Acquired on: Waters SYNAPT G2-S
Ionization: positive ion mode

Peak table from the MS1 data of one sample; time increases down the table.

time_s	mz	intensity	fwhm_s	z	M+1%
798	700.774	5.5e2	20	-	-
798	495.825	5.4e2	25	-	-
798	438.856	5.2e2	28	-	-
798	606.780	5.0e2	20	-	-
798	798.708	3.9e2	20	-	-
798	181.109	3.8e2	68	-	-
803	149.083	1.4e3	17	-	-
803	120.081	1.2e3	15	-	-
803	190.098	1.0e3	20	-	-
803	216.924	9.8e2	15	-	-
803	134.072	8.1e2	15	-	-
806	133.064	1.6e3	21	-	-
811	197.917	1.6e3	13	-	-
811	213.889	1.5e3	16	-	-
811	202.896	3.8e2	36	-	-
814	127.981	5.8e2	24	-	-
814	347.818	4.6e2	20	-	-
819	139.964	6.4e2	41	-	-
819	154.991	2.4e2	20	-	-
823	201.888	1.5e3	39	-	-
823	111.969	1.5e3	33	-	-
823	246.863	1.3e3	28	-	-
823	145.930	1.2e3	44	-	-
823	135.993	9.6e2	43	-	-
823	136.463	8.4e2	23	-	-
823	201.956	6.9e2	44	-	-
823	217.859	6.8e2	36	-	-
823	196.411	6.5e2	15	-	-
823	100.933	5.8e2	39	-	-
823	177.902	5.5e2	62	-	-
823	187.405	4.4e2	23	-	-
823	137.947	4.2e2	15	-	-
823	290.859	4.0e2	51	-	-
823	173.931	3.6e2	15	-	-
823	323.833	3.4e2	23	-	-
823	127.458	3.0e2	28	-	-
823	146.954	3.0e2	28	-	-
823	313.883	2.8e2	35	-	-
826	247.893	1.6e3	39	-	-
826	234.862	1.4e3	28	-	-
826	279.865	1.0e3	28	-	-
826	276.884	1.0e3	47	-	-
826	258.887	8.9e2	36	-	-
826	186.957	6.9e2	32	-	-
826	160.964	6.9e2	28	-	-
826	260.862	6.7e2	20	-	-
826	149.907	6.0e2	59	-	-
826	453.786	5.6e2	35	-	-
826	114.960	5.4e2	28	-	-
826	234.943	4.6e2	20	-	-
826	173.871	4.3e2	39	-	-
826	112.978	4.0e2	31	-	-
826	115.940	3.6e2	39	-	-
826	363.791	3.5e2	23	-	-
826	259.891	3.4e2	24	-	-
826	260.890	3.2e2	39	-	-
826	129.981	3.2e2	52	-	-
826	212.397	3.0e2	31	-	-
826	231.892	2.8e2	55	-	-
826	205.415	2.6e2	23	-	-
826	110.961	2.5e2	47	-	-
826	269.875	2.3e2	44	-	-
826	217.897	2.2e2	47	-	-
826	194.946	2.2e2	28	-	-
826	135.947	2.0e2	31	-	-
831	124.957	1.6e3	32	-	-
831	275.888	1.4e3	39	-	-
831	392.815	1.3e3	32	-	-
831	411.756	1.1e3	39	-	-
831	218.867	9.9e2	43	-	-
831	116.951	9.0e2	63	-	-
831	172.862	8.7e2	28	-	-
831	150.915	8.1e2	64	-	-
831	219.899	7.9e2	39	-	-
831	149.954	7.2e2	36	-	-
831	197.904	5.7e2	55	-	-
831	131.963	5.5e2	28	-	-
831	219.930	4.9e2	39	-	-
831	127.973	4.8e2	32	-	-
831	185.929	4.2e2	35	-	-
831	255.945	4.2e2	31	-	-
831	224.907	3.9e2	36	-	-
831	171.419	3.9e2	24	-	-
831	252.899	3.8e2	31	-	-
831	408.787	3.3e2	41	-	-
831	278.343	3.0e2	36	-	-
831	248.899	2.9e2	32	-	-
831	174.877	2.9e2	31	-	-
831	355.806	2.6e2	39	-	-
831	116.927	2.2e2	28	-	-
834	303.884	1.4e3	31	-	-
834	101.941	1.3e3	47	-	-
834	322.890	7.6e2	31	-	-
834	348.887	4.7e2	28	-	-
834	124.977	3.7e2	28	-	-
834	240.392	3.6e2	39	-	-
834	152.922	3.5e2	31	-	-
834	408.851	3.4e2	20	-	-
834	325.871	3.4e2	28	-	-
834	252.829	3.3e2	31	-	-
834	157.963	3.1e2	39	-	-
834	425.785	3.0e2	36	-	-
834	233.879	2.8e2	28	-	-
834	183.922	2.0e2	52	-	-
834	168.917	1.8e2	55	-	-
839	192.923	9.6e2	55	-	-
839	102.013	4.8e2	55	-	-
839	188.939	4.1e2	44	-	-
839	216.933	4.0e2	60	-	-
839	221.911	3.6e2	31	-	-
839	168.925	3.0e2	32	-	-
839	142.931	2.9e2	35	-	-
839	207.947	2.9e2	16	-	-
839	289.915	2.4e2	31	-	-
839	180.919	2.3e2	36	-	-
839	308.859	2.2e2	24	-	-
839	216.874	1.9e2	28	-	-
839	183.933	1.4e2	20	-	-
842	210.940	4.0e2	23	-	-
842	293.856	3.4e2	51	-	-
842	214.384	1.5e2	15	-	-
847	335.855	3.1e2	47	-	-
847	308.844	1.7e2	20	-	-
847	258.899	1.6e2	24	-	-
847	156.993	1.3e2	36	-	-
850	191.932	5.7e2	51	-	-
850	367.829	4.7e2	15	-	-
850	165.923	2.4e2	36	-	-
850	471.792	1.8e2	32	-	-
854	140.996	1.9e2	42	-	-
854	460.804	1.6e2	36	-	-
858	286.921	9.8e2	68	-	-
858	227.885	6.3e2	50	-	-
858	169.908	3.9e2	28	-	-
858	225.910	2.6e2	23	-	-
858	193.131	2.6e2	70	-	-
858	275.876	2.3e2	60	-	-
858	197.929	1.7e2	47	-	-
858	295.871	1.4e2	36	-	-
866	321.884	3.0e2	31	-	-
866	258.887	2.2e2	23	-	-
866	131.974	1.8e2	36	-	-
866	259.908	1.2e2	20	-	-
870	177.958	2.7e2	44	-	-
870	169.905	2.5e2	55	-	-
874	265.118	2.1e2	36	-	-
